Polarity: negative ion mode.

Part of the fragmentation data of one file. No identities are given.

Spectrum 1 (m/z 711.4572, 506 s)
picco 199.171: 381
picco 648.462: 1000

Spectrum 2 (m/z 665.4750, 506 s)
picco 662.477: 316
picco 663.480: 116
picco 665.475: 1000

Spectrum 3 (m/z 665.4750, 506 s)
picco 202.079: 146
picco 665.474: 1000

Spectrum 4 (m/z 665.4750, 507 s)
picco 202.079: 289
picco 665.473: 1000

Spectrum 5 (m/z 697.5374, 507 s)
picco 202.079: 313
picco 697.540: 1000

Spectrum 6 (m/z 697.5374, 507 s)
picco 697.537: 1000

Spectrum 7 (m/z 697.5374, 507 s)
picco 202.079: 335
picco 634.445: 145
picco 697.538: 1000

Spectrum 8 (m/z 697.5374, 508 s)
picco 697.540: 1000

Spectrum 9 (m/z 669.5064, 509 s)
picco 202.079: 323
picco 669.507: 1000

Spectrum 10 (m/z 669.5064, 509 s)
picco 669.506: 1000

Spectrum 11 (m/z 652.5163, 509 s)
picco 652.516: 1000

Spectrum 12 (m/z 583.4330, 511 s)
picco 583.433: 1000

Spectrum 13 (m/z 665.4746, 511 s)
picco 665.455: 1000

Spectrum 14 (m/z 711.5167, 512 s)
picco 199.170: 378
picco 202.079: 1000
picco 648.461: 373

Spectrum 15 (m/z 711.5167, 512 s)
picco 199.170: 1000
picco 648.461: 958

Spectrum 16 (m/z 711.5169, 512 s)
picco 202.079: 251
picco 648.460: 110
picco 711.517: 1000

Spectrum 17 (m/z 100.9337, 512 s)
picco 57.993: 63
picco 100.934: 1000

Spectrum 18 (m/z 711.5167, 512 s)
picco 199.171: 413
picco 648.462: 1000
picco 711.518: 449

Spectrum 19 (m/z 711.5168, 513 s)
picco 711.517: 1000

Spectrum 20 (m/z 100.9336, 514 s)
picco 99.926: 1000
picco 100.926: 162

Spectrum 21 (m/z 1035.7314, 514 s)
picco 1035.731: 1000

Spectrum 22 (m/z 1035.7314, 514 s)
picco 115.083: 52
picco 1035.731: 1000

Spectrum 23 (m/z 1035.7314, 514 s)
picco 115.083: 52
picco 1035.732: 1000

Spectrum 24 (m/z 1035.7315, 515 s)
picco 115.083: 52
picco 202.079: 29
picco 1035.733: 1000

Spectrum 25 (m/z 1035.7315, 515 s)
picco 115.083: 53
picco 1035.732: 1000

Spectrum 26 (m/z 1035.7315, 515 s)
picco 115.083: 52
picco 1035.732: 1000

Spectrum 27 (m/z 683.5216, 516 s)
picco 683.522: 1000

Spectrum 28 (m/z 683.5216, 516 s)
picco 683.522: 1000

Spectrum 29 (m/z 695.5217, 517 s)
picco 695.522: 1000

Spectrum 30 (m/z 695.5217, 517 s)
picco 202.079: 276
picco 695.521: 1000
